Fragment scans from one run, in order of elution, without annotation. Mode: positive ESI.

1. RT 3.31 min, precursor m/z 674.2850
- (149.0633, 5)
- (163.0790, 7)
- (164.0766, 3)
- (208.9269, 2)
- (232.0737, 2)
- (268.1431, 4)
- (281.1358, 2)
- (283.1471, 2)
- (288.1496, 46)
- (289.1112, 2)
- (332.1399, 100)
- (333.1433, 25)
- (334.1459, 2)
- (335.1392, 3)
- (337.0975, 5)
- (343.1454, 3)
- (365.1305, 7)
- (368.9921, 2)

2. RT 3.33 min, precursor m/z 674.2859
- (163.0749, 5)
- (164.0758, 2)
- (201.1238, 1)
- (245.1101, 5)
- (288.1511, 24)
- (289.1543, 6)
- (295.1110, 1)
- (332.1395, 100)
- (333.1433, 15)
- (334.1449, 5)
- (337.1016, 2)
- (347.1169, 2)
- (365.1305, 4)
- (376.1079, 2)
- (409.6721, 1)
- (421.1476, 1)
- (465.5324, 1)
- (538.1835, 1)

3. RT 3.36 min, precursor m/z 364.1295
- (137.0327, 10)
- (190.0524, 9)
- (205.0391, 27)
- (217.0394, 14)
- (218.0468, 26)
- (223.0507, 7)
- (229.0407, 8)
- (231.0566, 8)
- (234.1172, 9)
- (245.0717, 8)
- (263.0815, 10)
- (288.1129, 8)
- (306.1179, 14)
- (326.1136, 23)
- (344.1208, 11)
- (346.1169, 91)
- (347.1190, 15)
- (364.1289, 100)

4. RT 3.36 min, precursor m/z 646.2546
- (149.0608, 2)
- (231.0867, 2)
- (245.1080, 8)
- (246.1125, 2)
- (268.1426, 1)
- (288.1501, 42)
- (289.1535, 7)
- (332.1387, 100)
- (333.1421, 18)
- (334.1410, 2)

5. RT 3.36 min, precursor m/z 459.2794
- (189.0440, 19)
- (204.0755, 21)
- (205.0768, 13)
- (225.0831, 20)
- (231.0955, 24)
- (233.0805, 17)
- (233.0950, 16)
- (245.1064, 57)
- (246.1113, 19)
- (249.1141, 45)
- (250.1119, 15)
- (257.1042, 15)
- (288.1487, 81)
- (289.1525, 30)
- (314.1279, 46)
- (332.1408, 100)
- (333.1397, 22)
- (400.1053, 13)

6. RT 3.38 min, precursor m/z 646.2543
- (245.1076, 6)
- (268.1386, 1)
- (288.1494, 41)
- (289.1541, 6)
- (332.1398, 100)
- (333.1425, 18)
- (334.1443, 2)
- (337.1027, 2)

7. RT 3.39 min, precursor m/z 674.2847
- (149.0579, 1)
- (163.0746, 3)
- (245.1088, 5)
- (268.1507, 1)
- (288.1494, 30)
- (289.1512, 4)
- (315.1331, 1)
- (332.1387, 100)
- (332.2206, 1)
- (333.1436, 14)
- (334.1488, 2)
- (337.1000, 2)
- (357.1306, 2)
- (365.1322, 2)

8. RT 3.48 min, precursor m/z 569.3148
- (187.1042, 2)
- (217.0856, 2)
- (219.0586, 8)
- (219.0994, 7)
- (231.0512, 3)
- (249.0647, 4)
- (249.1114, 56)
- (250.1146, 6)
- (267.1505, 4)
- (268.1623, 3)
- (323.1472, 6)
- (325.1966, 3)
- (332.1361, 3)
- (337.1039, 7)
- (387.1288, 4)
- (395.1335, 2)
- (409.1125, 2)
- (569.3124, 100)

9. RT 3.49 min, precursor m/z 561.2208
- (133.0876, 6)
- (211.1287, 6)
- (213.0434, 24)
- (231.0538, 50)
- (235.0797, 4)
- (245.0826, 5)
- (247.0279, 6)
- (249.0641, 100)
- (249.1123, 6)
- (250.0704, 11)
- (333.1438, 4)
- (337.1020, 19)
- (338.1096, 5)
- (365.0736, 5)
- (387.1322, 74)
- (388.1373, 19)
- (389.1326, 6)
- (547.3287, 4)

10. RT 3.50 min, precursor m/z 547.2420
- (213.0420, 22)
- (219.1132, 5)
- (231.0536, 44)
- (232.0551, 4)
- (233.0771, 7)
- (249.0630, 100)
- (250.0678, 10)
- (267.0733, 6)
- (307.1481, 5)
- (337.1041, 41)
- (338.1081, 13)
- (353.1323, 5)
- (371.1512, 17)
- (373.1517, 9)
- (374.1569, 4)
- (385.1894, 5)
- (387.1316, 85)
- (388.1335, 16)

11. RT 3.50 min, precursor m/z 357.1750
- (105.0346, 28)
- (163.0739, 16)
- (165.0051, 4)
- (165.0768, 4)
- (179.0549, 11)
- (181.0545, 12)
- (197.0652, 23)
- (199.0636, 36)
- (200.0687, 5)
- (201.0981, 8)
- (207.0654, 6)
- (215.0736, 52)
- (216.0794, 12)
- (217.0734, 100)
- (218.0758, 7)
- (219.1071, 9)
- (233.0837, 39)
- (235.0838, 93)

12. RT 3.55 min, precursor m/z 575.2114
- (149.0592, 10)
- (207.0971, 8)
- (211.0848, 7)
- (217.1152, 7)
- (219.0998, 7)
- (243.1662, 9)
- (249.1063, 8)
- (261.1079, 49)
- (265.0976, 12)
- (265.1426, 14)
- (287.0586, 7)
- (332.1378, 10)
- (335.1491, 7)
- (337.1027, 74)
- (338.1113, 11)
- (365.1343, 98)
- (366.1358, 18)
- (575.2070, 100)

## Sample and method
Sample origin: Homo sapiens
Instrument: maXis
Study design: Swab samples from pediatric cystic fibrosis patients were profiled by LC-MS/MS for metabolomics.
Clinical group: pediatric cystic fibrosis
Method: maXis LC-MS/MS
Project: Pediatric CF samples
Tags: Cystic fibrosis, pediatric
